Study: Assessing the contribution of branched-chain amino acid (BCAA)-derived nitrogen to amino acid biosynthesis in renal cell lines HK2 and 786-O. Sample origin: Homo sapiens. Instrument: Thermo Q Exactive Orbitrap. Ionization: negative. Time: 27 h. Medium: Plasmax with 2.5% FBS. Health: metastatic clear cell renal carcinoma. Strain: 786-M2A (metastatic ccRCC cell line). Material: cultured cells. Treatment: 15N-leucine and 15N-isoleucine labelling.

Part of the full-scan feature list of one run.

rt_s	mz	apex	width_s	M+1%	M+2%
680	154.036	1.0e5	52	-	-
680	118.051	9.9e4	49	-	-
680	229.082	7.2e4	13	-	-
680	118.951	5.1e4	8	-	-
681	164.035	2.7e5	54	-	-
681	142.917	1.2e5	29	-	-
681	78.959	1.1e5	10	-	-
682	146.965	6.7e5	16	-	-
682	171.006	5.1e5	13	-	-
682	235.953	5.0e5	31	-	-
682	103.003	1.3e5	25	-	-
682	253.049	1.1e5	11	-	-
682	152.011	1.1e5	24	-	-
682	118.918	8.1e4	5	-	-
682	314.929	6.3e4	21	-	-
683	193.035	7.8e5	20	-	-
683	300.048	1.5e5	18	-	-
683	334.895	1.2e5	20	-	-
683	147.023	8.7e4	8	-	-
683	227.201	7.3e4	67	-	-
685	103.040	3.0e5	15	-	-
685	328.878	8.6e4	19	-	-
685	400.867	6.7e4	21	-	-
686	129.092	4.7e5	23	-	-
686	125.900	2.7e5	15	-	-
686	178.815	1.0e5	37	-	-
686	219.186	9.0e4	9	-	-
686	132.867	8.8e4	15	-	-
686	185.081	8.4e4	80	-	-
686	176.817	7.1e4	37	-	-
686	120.045	6.7e4	75	-	-
686	196.909	5.6e4	30	-	-
687	280.103	1.1e5	14	-	-
687	396.956	9.1e4	9	-	-
687	272.960	5.2e4	8	-	-
688	126.905	1.1e5	73	-	-
688	266.998	6.5e4	10	-	-
688	194.038	6.4e4	17	-	-
688	284.098	5.8e4	6	-	-
688	124.001	5.5e4	22	-	-
690	166.996	2.8e5	10	-	-
690	227.936	1.6e5	13	-	-
690	259.021	9.6e4	9	-	-
690	428.025	7.9e4	9	-	-
690	294.178	7.2e4	51	-	-
690	171.041	7.1e4	10	-	-
690	323.028	6.7e4	9	-	-
690	137.035	6.2e4	45	-	-
690	219.208	5.3e4	20	-	-
691	99.008	6.1e5	9	-	-
691	134.047	5.2e5	28	-	-
691	487.099	3.8e5	10	22	-
691	179.049	3.4e5	9	-	-
691	258.037	2.3e5	11	-	-
691	239.016	1.3e5	16	-	-
691	144.030	7.9e4	13	-	-
691	223.045	7.0e4	9	-	-
691	229.991	6.2e4	13	-	-
691	199.133	5.9e4	67	-	-
691	206.988	5.6e4	9	-	-
691	285.020	5.4e4	11	-	-
692	260.979	6.0e5	19	-	-
692	201.037	4.4e5	13	-	-
692	367.104	2.9e5	9	15	-
692	169.098	2.8e5	49	-	-
692	98.024	2.7e5	27	-	-
692	241.030	1.8e5	11	-	-
692	145.032	1.5e5	6	-	-
692	141.019	1.4e5	14	-	-
692	159.029	1.1e5	16	-	-
692	145.022	8.4e4	6	-	-
692	113.024	8.3e4	40	-	-
692	307.001	8.0e4	11	-	-
692	366.108	6.0e4	8	-	-
692	344.098	5.2e4	13	-	-
694	215.032	8.2e5	14	-	-
694	278.980	4.3e5	14	12	-
694	125.024	2.3e5	13	-	-
694	225.061	2.0e5	14	-	-
694	263.037	1.8e5	10	-	-
694	235.013	1.7e5	11	-	-
694	344.975	1.5e5	15	-	-
694	239.076	1.4e5	14	-	-
694	177.040	1.1e5	13	-	-
694	78.959	1.1e5	13	-	-
694	219.048	9.6e4	15	-	-
694	246.967	9.0e4	11	-	-
694	245.027	8.9e4	13	-	-
694	190.972	7.7e4	10	-	-
694	473.238	6.5e4	18	-	-
694	199.969	6.4e4	9	-	-
694	228.048	6.4e4	9	-	-
694	203.067	6.2e4	22	-	-
694	222.061	6.1e4	6	-	-
694	282.032	6.1e4	9	-	-
695	429.057	5.8e5	11	13	-
695	217.029	3.3e5	13	-	-
695	283.029	2.1e5	13	-	-
695	239.022	1.9e5	18	-	-
695	349.161	1.6e5	15	-	-
695	257.033	8.5e4	15	-	-
695	219.185	8.0e4	11	-	-
695	256.235	6.4e4	37	-	-
695	152.071	5.6e4	8	-	-
695	124.007	5.2e4	39	-	-
696	105.936	5.9e5	30	-	-
696	258.981	5.7e5	18	7	-
696	170.996	5.3e5	38	-	-
696	417.187	4.0e5	15	27	-
696	221.011	3.1e5	16	-	-
696	87.008	1.9e5	11	-	-
696	316.999	1.3e5	14	-	-
696	392.564	1.2e5	6	53	-
696	265.147	1.0e5	9	-	-
696	361.006	1.0e5	10	-	-
696	396.114	8.8e4	14	-	-
696	127.040	7.4e4	23	-	-
696	97.029	6.0e4	9	-	-
696	149.045	6.0e4	11	-	-
696	136.991	5.9e4	9	-	-
696	205.052	5.0e4	11	-	-
697	84.009	6.0e5	223	-	-
697	188.092	1.6e5	27	-	-
697	94.993	1.2e5	15	-	-
697	179.029	1.1e5	15	-	-
697	628.554	9.9e4	11	-	-
697	227.128	7.3e4	25	-	-
697	244.118	7.1e4	9	-	-
697	625.046	5.8e4	4	-	-
697	215.092	5.5e4	16	-	-
697	139.022	5.1e4	64	-	-
699	293.175	4.1e5	56	-	-
699	650.037	3.8e5	11	31	-
699	111.020	1.2e5	73	-	-
699	346.055	1.1e5	20	-	-
699	240.143	1.0e5	75	-	-
699	639.046	8.7e4	9	79	-
699	644.020	8.5e4	13	-	-
699	313.043	8.3e4	6	-	-
699	238.108	7.6e4	37	-	-
699	710.047	7.6e4	11	-	-
699	216.035	6.1e4	10	-	-
699	632.070	6.1e4	10	-	-
699	391.907	5.9e4	18	-	-
699	110.975	5.7e4	14	-	-
699	404.103	5.6e4	9	-	-
700	129.092	4.9e5	14	-	-
700	210.028	4.0e5	10	-	-
700	672.019	1.5e5	14	38	-
700	411.089	1.5e5	11	-	-
700	208.934	1.1e5	20	-	-
700	201.016	6.3e4	9	-	-
701	94.982	1.4e5	6	-	-
701	666.003	6.6e4	11	-	-
701	214.070	5.6e4	10	-	-
701	179.082	5.6e4	13	-	-
702	238.127	2.4e5	57	-	-
702	125.900	2.2e5	11	-	-
702	94.977	6.1e4	10	-	-
704	233.923	2.5e5	18	11	-
704	117.928	2.0e5	48	-	-
704	219.164	9.6e4	33	-	-
704	172.949	5.8e4	9	-	-
704	315.927	5.5e4	14	-	-
704	236.952	5.3e4	19	-	-
705	310.901	2.3e5	20	-	-
705	273.037	1.5e5	13	-	-
705	292.891	1.5e5	18	-	-
705	249.170	1.2e5	41	-	-
705	330.861	7.3e4	15	-	-
705	94.983	6.8e4	15	-	-
706	140.978	7.0e4	20	-	-
707	272.882	7.7e5	25	-	-
707	613.139	5.8e5	10	33	9
707	125.900	2.0e5	13	-	-
707	155.946	1.8e5	19	-	-
707	196.902	1.5e5	22	-	-
707	350.859	1.3e5	18	37	-
707	132.923	1.3e5	61	-	-
707	206.949	8.2e4	18	-	-
707	118.926	5.8e4	16	-	-
707	311.901	5.8e4	13	-	-
707	635.120	5.4e4	10	-	-
709	195.905	5.6e5	25	-	-
709	144.975	3.4e5	19	-	-
709	162.959	2.9e5	24	-	-
709	314.930	6.1e4	19	-	-
709	370.868	5.8e4	13	-	-
710	115.003	3.5e5	5	-	-
710	229.011	3.2e5	28	-	-
710	184.967	1.9e5	62	-	-
710	273.882	1.9e5	19	-	-
710	192.911	1.8e5	27	-	-
710	234.921	1.7e5	16	-	-
710	140.919	1.0e5	15	-	-
710	178.815	9.3e4	19	-	-
710	143.915	8.9e4	23	-	-
710	274.880	8.1e4	13	-	-
710	101.981	5.7e4	11	-	-
710	332.858	5.6e4	20	-	-
711	80.917	2.2e5	57	-	-
711	328.878	1.7e5	20	-	-
711	122.967	1.5e5	67	-	-
711	94.984	6.6e4	9	-	-
711	172.950	6.0e4	11	-	-
711	270.888	5.1e4	15	-	-
712	146.965	4.8e5	13	-	-
712	89.024	3.9e5	21	-	-
712	228.931	3.5e5	22	-	-
712	394.850	1.2e5	11	-	-
712	142.917	1.0e5	19	-	-
712	312.913	8.4e4	13	-	-
712	155.107	7.3e4	71	-	-
712	434.842	6.7e4	11	-	-
714	294.903	1.8e5	19	-	-
714	262.906	1.6e5	20	-	-
714	188.939	1.4e5	22	-	-
714	400.867	1.3e5	15	-	-
714	268.923	9.8e4	13	-	-
714	231.027	7.8e4	13	-	-
714	88.048	6.6e4	63	-	-
714	219.142	5.2e4	20	-	-
715	144.975	4.1e5	125	-	-
715	222.914	2.0e5	20	-	-
715	334.895	1.9e5	18	-	-
715	122.032	1.0e5	25	-	-
716	84.009	6.2e5	12	-	-
716	454.570	1.6e5	8	57	-
716	134.961	1.3e5	48	-	-
716	166.957	1.3e5	62	-	-
716	114.999	9.4e4	5	-	-
716	149.060	8.7e4	19	-	-
716	176.817	6.3e4	24	-	-
718	80.012	2.3e5	364	-	-
718	215.936	2.2e5	13	-	-
718	306.978	8.0e4	10	-	-
719	156.942	3.4e5	62	-	-
719	149.096	1.1e5	73	-	-
719	260.959	9.8e4	6	-	-
719	194.988	9.1e4	8	-	-
719	114.991	6.7e4	6	-	-
719	136.985	6.6e4	4	-	-
719	188.971	5.4e4	5	-	-
720	217.991	3.5e5	9	-	-
720	236.987	2.6e5	11	-	-
720	154.996	2.5e5	11	-	-
720	94.993	1.6e5	19	-	-
720	235.991	7.1e4	6	-	-
721	133.030	5.5e5	13	-	-
721	384.956	3.2e5	10	-	-
721	133.022	2.9e5	11	-	-
721	132.971	2.3e5	14	-	-
721	125.900	2.0e5	30	-	-
721	87.008	1.8e5	105	-	-
721	462.933	7.1e4	5	-	-
723	132.998	8.2e5	11	-	-
723	289.017	7.0e5	5	-	-
723	133.007	5.7e5	8	-	-
723	133.003	2.3e5	13	-	-
723	133.057	1.9e5	9	-	-
723	133.033	1.7e5	10	-	-
723	145.123	1.5e5	404	-	-
723	224.915	1.5e5	6	-	-
723	213.078	1.3e5	65	-	-
724	140.011	7.1e5	15	-	-
724	331.947	7.0e5	5	-	-
724	308.991	5.0e5	6	-	-
724	232.939	3.6e5	7	-	-
724	274.024	2.3e5	8	-	-
724	133.023	2.0e5	10	-	-
724	260.891	9.6e4	5	-	-
724	314.964	9.4e4	5	-	-
724	221.946	8.4e4	8	-	-
725	114.056	2.7e5	176	-	-
725	85.029	2.0e5	81	-	-
725	118.918	5.8e4	9	-	-
726	272.946	3.1e5	5	-	-
726	308.968	1.6e5	5	-	-
726	554.821	1.2e5	10	-	-
726	456.845	7.9e4	7	-	-
726	252.972	5.7e4	7	-	-
728	172.024	1.6e5	30	-	-
728	254.936	1.3e5	5	-	-
728	576.803	6.7e4	9	-	-
729	121.029	7.7e5	12	-	-
729	134.061	2.0e5	404	-	-
729	238.976	1.6e5	9	-	-
729	326.988	1.1e5	10	-	-
729	135.970	1.0e5	111	-	-
729	234.157	9.5e4	10	-	-
729	194.996	6.3e4	5	-	-
730	356.998	2.1e5	23	-	-
730	221.059	1.4e5	10	-	-
730	216.980	9.2e4	9	-	-
730	172.142	7.4e4	29	-	-
730	133.086	6.9e4	10	-	-
732	259.021	6.8e5	19	9	-
732	138.019	6.8e5	71	-	-
732	432.855	1.5e5	13	-	-
732	125.097	9.5e4	15	-	-
732	219.164	8.3e4	8	-	-
732	680.784	8.0e4	5	-	-
732	105.055	6.5e4	14	-	-
733	152.926	8.1e5	72	-	-
733	84.009	5.5e5	9	-	-
733	171.102	1.0e5	10	-	-
733	293.927	7.5e4	15	-	-
733	216.915	6.3e4	6	-	-
733	412.868	5.7e4	19	-	-
734	427.017	3.5e5	32	14	-
734	80.965	2.0e5	50	-	-
734	136.949	1.8e5	44	-	-
734	374.846	9.7e4	15	-	-
734	392.856	9.0e4	20	-	-
734	237.988	8.8e4	14	-	-
734	156.936	8.1e4	10	-	-
734	631.797	7.3e4	6	-	-
734	336.061	7.1e4	13	-	-
734	436.826	6.9e4	6	-	-
735	314.879	7.7e5	25	-	-
735	136.962	7.5e5	38	-	-
735	510.858	3.8e5	33	-	-
735	98.024	2.9e5	28	-	-
735	232.893	2.9e5	30	-	-
735	176.943	2.2e5	28	-	-
735	189.051	1.5e5	11	-	-
735	189.003	1.3e5	11	-	-
735	212.889	1.1e5	27	-	-
735	332.890	8.2e4	74	-	-
735	668.812	7.8e4	14	-	-
735	624.800	7.5e4	10	-	-
737	445.052	8.3e5	10	15	-
737	180.951	4.0e5	48	-	-
737	194.955	2.5e5	11	-	-
737	255.912	2.2e5	13	28	-
737	352.889	1.8e5	16	-	-
737	534.803	1.6e5	35	-	-
737	330.869	1.3e5	19	-	-
737	220.899	9.8e4	30	-	-
737	315.879	9.0e4	14	-	-
737	454.811	8.8e4	16	-	-
737	572.787	7.8e4	15	-	-
738	198.917	5.2e5	31	-	-
738	610.798	4.1e5	24	-	-
738	394.845	3.7e5	23	-	-
738	234.913	3.3e5	25	-	-
738	294.927	2.9e5	33	-	-
738	608.835	2.7e5	20	-	-
738	175.946	2.2e5	29	-	-
738	632.779	1.3e5	29	-	-
738	356.860	1.3e5	18	-	-
738	474.811	1.1e5	10	-	-
738	95.976	1.1e5	52	-	-
738	276.894	1.0e5	11	-	-
738	586.852	8.8e4	16	-	-
738	582.809	7.7e4	9	-	-
739	488.876	3.6e5	26	-	-
739	135.045	2.3e5	307	-	-
739	308.056	1.6e5	27	-	-
739	272.923	1.2e5	10	-	-
739	141.092	1.1e5	323	-	-
739	454.837	1.1e5	52	-	-
739	364.943	8.6e4	21	-	-
739	214.882	7.9e4	13	-	-
739	153.071	7.3e4	15	-	-
739	404.052	6.3e4	23	-	-
741	107.050	1.5e5	327	-	-
741	535.035	1.4e5	10	-	-
741	135.081	1.3e5	386	-	-
741	371.065	8.1e4	15	-	-
741	415.844	6.9e4	13	-	-
741	646.782	6.8e4	29	-	-
741	316.876	6.7e4	10	-	-
741	679.805	5.6e4	19	-	-
742	532.840	3.3e5	54	-	-
742	728.793	1.3e5	23	-	-
742	296.868	1.2e5	15	-	-
742	256.909	1.2e5	36	-	-
742	249.170	9.0e4	13	-	-
742	187.900	7.5e4	8	-	-
743	630.817	2.7e5	39	-	-
743	523.997	1.2e5	22	-	-
743	176.950	9.3e4	15	-	-
743	654.761	9.3e4	14	-	-
743	514.822	8.4e4	10	-	-
743	335.100	6.7e4	13	-	-
743	392.903	6.6e4	19	-	-
743	387.009	6.1e4	16	-	-
744	266.967	6.7e5	18	-	-
744	135.945	1.4e5	44	-	-
744	241.011	1.3e5	10	-	-
744	266.958	1.0e5	9	-	-
744	338.988	8.7e4	9	-	-
746	121.029	7.7e5	13	-	-
746	194.917	1.5e5	21	-	-
746	185.901	1.4e5	21	-	-
746	116.035	1.1e5	301	-	-
746	223.027	1.0e5	126	-	-
746	323.027	7.7e4	6	-	-
746	113.060	6.7e4	10	-	-
